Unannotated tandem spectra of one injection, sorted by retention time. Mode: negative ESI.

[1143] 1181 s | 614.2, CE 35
550.3 100
568.0 9
569.7 36
585.9 41
591.3 32
592.7 86

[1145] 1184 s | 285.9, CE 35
214.2 3
239.9 100
241.9 6
247.9 3
267.1 4

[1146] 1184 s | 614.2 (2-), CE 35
374.5 64
379.1 24
568.0 100
605.8 97

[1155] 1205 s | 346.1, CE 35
150.8 8
192.8 8
211.0 100
250.3 3
254.1 11
256.2 4
283.9 14
285.9 3
300.1 34
302.3 43
317.6 11
327.6 6
328.8 20
336.5 11
346.4 6

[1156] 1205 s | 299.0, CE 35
207.1 5
227.0 3
253.0 100
255.0 5

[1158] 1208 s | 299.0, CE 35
253.1 100
280.9 5

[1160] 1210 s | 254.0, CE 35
194.6 8
207.0 57
208.1 100
215.9 5
218.0 52
226.2 14
236.0 88

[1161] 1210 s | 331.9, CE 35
231.2 4
236.1 4
240.0 10
257.9 10
286.0 100
287.7 3
314.4 3
318.0 5
323.3 7

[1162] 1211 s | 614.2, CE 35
518.0 12
520.5 64
523.9 90
525.1 27
541.8 30
567.8 100
596.2 58
598.6 73
605.4 22

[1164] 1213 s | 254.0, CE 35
162.9 4
207.1 35
208.1 100
209.5 9
215.9 6
218.0 35
235.9 48
239.1 5

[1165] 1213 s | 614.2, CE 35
527.0 43
546.2 56
552.7 100
560.3 8
567.6 27
569.6 27
579.4 20
595.4 10
614.0 72

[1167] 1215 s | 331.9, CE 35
239.9 10
286.0 100

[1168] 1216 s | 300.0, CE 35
207.4 8
253.1 5
254.1 100
255.9 7
261.8 3
281.7 16

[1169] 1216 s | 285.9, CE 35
239.9 100
242.1 6
267.7 12

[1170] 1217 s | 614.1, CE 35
525.9 67
552.9 100
567.5 59
578.0 37
596.0 54

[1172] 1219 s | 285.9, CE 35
239.9 100
268.5 3
270.9 3

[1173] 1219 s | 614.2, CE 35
460.0 14
467.9 79
524.8 11
531.0 10
567.8 100
595.3 17
596.1 10
599.1 13
605.2 16
605.9 47

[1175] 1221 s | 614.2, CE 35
520.6 16
547.2 41
567.8 49
587.4 53
595.5 100
605.6 43

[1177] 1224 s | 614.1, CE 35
523.7 85
567.8 17
569.0 28
577.9 16
582.9 45
585.8 65
588.8 11
595.9 85
596.9 26
605.4 100

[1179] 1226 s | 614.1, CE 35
524.0 42
524.9 29
526.0 11
528.9 78
567.9 80
568.8 95
577.2 54
578.1 35
578.7 9
582.2 100
583.8 50
595.4 75
597.0 29

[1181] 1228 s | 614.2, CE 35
418.1 100
452.9 29
512.8 99
541.2 28
545.9 78
568.1 83
569.7 93
571.0 52
591.2 60
603.8 21

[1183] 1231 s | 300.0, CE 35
211.9 3
253.0 23
254.1 100
256.1 6
265.1 4
271.8 5
284.4 4

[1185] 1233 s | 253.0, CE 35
207.1 100
209.0 3

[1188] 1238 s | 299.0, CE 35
253.1 100

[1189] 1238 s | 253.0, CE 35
207.0 100

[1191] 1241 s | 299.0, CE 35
253.1 100

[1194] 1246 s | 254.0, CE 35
207.0 36
208.0 100
209.9 7
215.9 9
218.0 45
236.0 57

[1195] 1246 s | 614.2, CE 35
468.8 22
551.6 30
553.0 35
558.6 22
567.9 23
570.8 35
597.0 40
599.8 26
605.4 100
614.3 10

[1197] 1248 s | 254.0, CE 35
184.8 4
185.9 11
207.1 22
208.1 100
210.1 3
216.0 6
217.9 74
235.9 91

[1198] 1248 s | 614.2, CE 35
468.0 9
518.2 25
525.4 19
562.7 100
567.7 7
577.7 15
585.7 50
591.0 34
594.3 54
595.7 24
596.7 20

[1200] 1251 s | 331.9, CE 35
226.0 6
239.8 16
244.0 3
286.0 100
287.8 3
304.1 3

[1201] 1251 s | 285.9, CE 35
239.9 100
242.0 5
248.0 3

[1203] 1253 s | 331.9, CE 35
239.9 6
286.0 100

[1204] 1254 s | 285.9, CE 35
240.0 100
242.1 5
267.8 6

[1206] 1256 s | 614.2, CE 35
267.1 33
470.1 10
521.9 30
525.9 14
552.9 32
567.8 100
568.8 40
596.0 35
596.9 34
605.7 61
606.3 18

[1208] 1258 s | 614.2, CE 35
433.7 70
508.9 100
524.3 25
569.0 16
569.8 9

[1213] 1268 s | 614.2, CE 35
524.2 30
526.9 3
539.9 26
552.1 7
595.9 100
604.8 15
605.8 20

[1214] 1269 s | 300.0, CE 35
253.4 24
254.2 100
254.9 4
255.9 4
282.1 6

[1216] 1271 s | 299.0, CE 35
253.0 100

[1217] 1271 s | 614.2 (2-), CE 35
549.9 12
551.7 8
567.7 21
569.7 30
570.8 8
575.5 17
581.9 12
591.7 67
595.6 22
598.8 16
614.2 100
1175.1 3

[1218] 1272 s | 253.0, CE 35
207.0 100
209.0 3

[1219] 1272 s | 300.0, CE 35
181.9 4
231.7 6
253.0 29
254.1 100
256.0 27
263.7 8
272.7 8
281.5 6

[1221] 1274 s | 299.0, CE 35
207.1 3
253.1 100

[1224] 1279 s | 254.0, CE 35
207.0 26
208.1 100
216.1 5
217.9 31
235.9 59

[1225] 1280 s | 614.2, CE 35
464.9 15
483.0 19
517.4 18
524.2 19
526.2 15
547.2 14
551.8 15
568.0 20
569.8 19
570.5 36
586.5 43
591.4 100
600.7 43
614.4 47

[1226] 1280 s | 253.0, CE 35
206.9 100
209.0 5

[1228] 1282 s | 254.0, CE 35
207.0 22
208.0 100
210.0 10
216.0 3
218.0 57
235.9 47

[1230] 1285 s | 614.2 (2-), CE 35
547.0 88
551.9 28
552.9 24
568.0 30
599.5 49
604.8 100
614.4 91

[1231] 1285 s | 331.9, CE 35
240.0 5
286.0 100
303.5 3
313.3 3
314.2 7

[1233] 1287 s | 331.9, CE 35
239.9 10
285.9 100
314.2 3

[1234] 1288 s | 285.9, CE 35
198.1 3
239.9 100
242.1 5

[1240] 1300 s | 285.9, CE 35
197.2 5
240.0 100
241.9 5
267.9 4

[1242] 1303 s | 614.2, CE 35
552.0 53
568.2 17
575.1 23
596.3 100
605.3 16

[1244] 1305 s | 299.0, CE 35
253.1 100
281.0 3

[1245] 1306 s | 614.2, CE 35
455.0 34
551.6 35
568.0 100
572.7 20
576.9 25
614.3 67

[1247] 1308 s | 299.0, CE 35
253.1 100

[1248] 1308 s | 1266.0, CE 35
1006.2 20
1106.1 100

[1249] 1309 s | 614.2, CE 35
328.2 22
523.9 73
529.2 18
540.8 94
574.5 15
577.9 11
583.3 100
604.6 17

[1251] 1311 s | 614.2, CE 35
477.5 17
540.4 27
547.0 20
569.8 100
582.1 35
590.8 12
591.8 39
593.0 28
595.8 10
596.9 20
613.8 8

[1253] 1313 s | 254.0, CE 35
207.1 36
208.0 100
209.2 16
216.0 6
218.0 48
221.9 4
224.2 3
225.8 10
227.2 7
236.0 82

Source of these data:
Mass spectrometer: LTQ-FT (Thermo Fisher Scientific)
Sample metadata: blank injection
Study: LC-MS analysis of parsley
Accession: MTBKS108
